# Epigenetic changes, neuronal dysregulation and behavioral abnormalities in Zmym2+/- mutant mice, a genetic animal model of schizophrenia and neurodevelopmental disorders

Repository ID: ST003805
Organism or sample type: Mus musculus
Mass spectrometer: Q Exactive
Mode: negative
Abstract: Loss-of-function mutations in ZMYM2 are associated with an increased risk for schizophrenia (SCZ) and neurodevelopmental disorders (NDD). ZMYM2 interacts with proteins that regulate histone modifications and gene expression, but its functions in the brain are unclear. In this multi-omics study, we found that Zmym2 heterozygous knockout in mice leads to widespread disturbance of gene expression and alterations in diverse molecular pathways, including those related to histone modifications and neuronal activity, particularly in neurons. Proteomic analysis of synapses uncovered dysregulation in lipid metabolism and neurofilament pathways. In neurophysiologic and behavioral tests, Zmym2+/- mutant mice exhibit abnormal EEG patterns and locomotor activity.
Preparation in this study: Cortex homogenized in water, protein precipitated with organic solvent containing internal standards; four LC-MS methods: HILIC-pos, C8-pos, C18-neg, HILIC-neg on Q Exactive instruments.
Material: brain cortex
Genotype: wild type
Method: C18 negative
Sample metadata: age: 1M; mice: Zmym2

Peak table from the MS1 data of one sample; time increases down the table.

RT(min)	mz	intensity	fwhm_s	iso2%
0.67	206.103	3.0e5	2	-
0.68	449.933	2.4e6	1	-
0.68	349.998	2.1e6	1	-
0.68	433.959	2.0e6	1	-
0.68	381.946	1.8e6	1	-
0.68	517.920	1.6e6	1	-
0.68	533.894	1.6e6	1	-
0.68	601.882	1.4e6	1	-
0.68	465.907	1.2e6	1	-
0.68	585.908	1.1e6	1	-
0.68	617.856	9.3e5	1	-
0.68	501.946	9.3e5	1	-
0.68	417.985	8.1e5	1	-
0.68	227.101	7.6e5	1	-
0.68	194.103	6.6e5	2	-
0.68	464.933	5.0e5	1	-
0.68	451.931	4.9e5	1	-
0.68	506.991	4.5e5	1	-
0.68	451.036	1.7e6	1	-
0.68	282.011	1.7e6	1	-
0.68	255.107	1.6e6	1	-
0.68	242.079	1.3e6	4	-
0.68	534.997	1.2e6	1	-
0.68	207.999	1.1e6	1	-
0.68	266.037	1.0e6	1	-
0.68	519.023	9.3e5	1	-
0.68	187.996	8.4e5	1	-
0.68	329.916	5.7e5	1	-
0.68	172.002	5.4e5	1	-
0.69	273.060	2.5e6	1	-
0.69	172.022	2.4e6	1	-
0.69	282.119	2.0e6	1	-
0.69	156.028	1.9e6	1	-
0.69	467.138	1.6e6	1	-
0.69	270.107	1.6e6	1	-
0.69	241.092	1.6e6	1	-
0.69	112.052	1.3e6	2	-
0.69	367.075	1.0e6	1	-
0.69	215.040	7.9e5	1	-
0.69	551.099	7.8e5	1	-
0.69	223.973	7.3e5	1	-
0.69	251.989	6.9e5	1	-
0.69	257.066	5.8e5	1	-
0.69	366.100	5.5e5	1	-
0.69	305.068	2.4e6	6	-
0.69	288.060	2.2e6	1	-
0.69	268.103	2.1e6	1	-
0.69	168.027	1.9e6	1	-
0.69	230.039	1.8e6	1	-
0.69	308.063	1.7e6	1	-
0.69	353.027	1.6e6	1	-
0.69	324.037	1.5e6	1	-
0.69	352.053	1.5e6	1	-
0.69	254.088	1.4e6	1	-
0.69	79.957	8.6e5	1	-
0.69	184.001	8.5e5	1	-
0.69	368.026	8.4e5	1	-
0.69	321.079	7.7e5	1	-
0.69	161.045	7.1e5	3	-
0.69	379.231	6.9e5	1	-
0.69	189.067	6.3e5	2	-
0.69	649.100	5.0e5	1	-
0.69	174.088	4.4e5	2	-
0.69	289.115	4.3e5	3	-
0.70	330.071	2.3e6	1	-
0.70	331.055	2.0e6	1	-
0.70	309.046	1.9e6	1	-
0.70	330.998	1.6e6	1	-
0.70	325.021	1.2e6	1	-
0.70	346.972	1.1e6	1	-
0.70	181.071	1.0e6	1	-
0.70	173.093	9.6e5	1	-
0.70	109.041	7.8e5	2	-
0.70	261.131	7.4e5	1	-
0.70	208.985	7.2e5	1	-
0.70	303.012	7.1e5	1	-
0.70	291.131	6.9e5	1	-
0.70	154.062	6.8e5	1	-
0.70	387.164	6.6e5	2	-
0.70	318.986	6.2e5	1	-
0.70	295.030	5.8e5	1	-
0.70	633.126	5.5e5	2	-
0.70	189.088	5.1e5	2	-
0.70	276.131	5.0e5	1	-
0.70	113.036	4.8e5	1	-
0.70	101.072	4.6e5	1	-
0.70	315.081	2.6e6	1	-
0.70	352.121	1.5e6	1	-
0.70	323.077	1.4e6	2	-
0.70	328.127	1.1e6	2	-
0.70	281.030	9.6e5	1	-
0.70	295.000	9.5e5	1	-
0.70	433.974	9.5e5	1	-
0.70	239.077	9.3e5	3	-
0.70	304.070	9.2e5	2	-
0.70	301.065	9.0e5	1	-
0.70	286.081	6.8e5	2	-
0.70	334.125	6.6e5	2	-
0.70	402.150	6.5e5	1	-
0.70	320.075	6.1e5	3	-
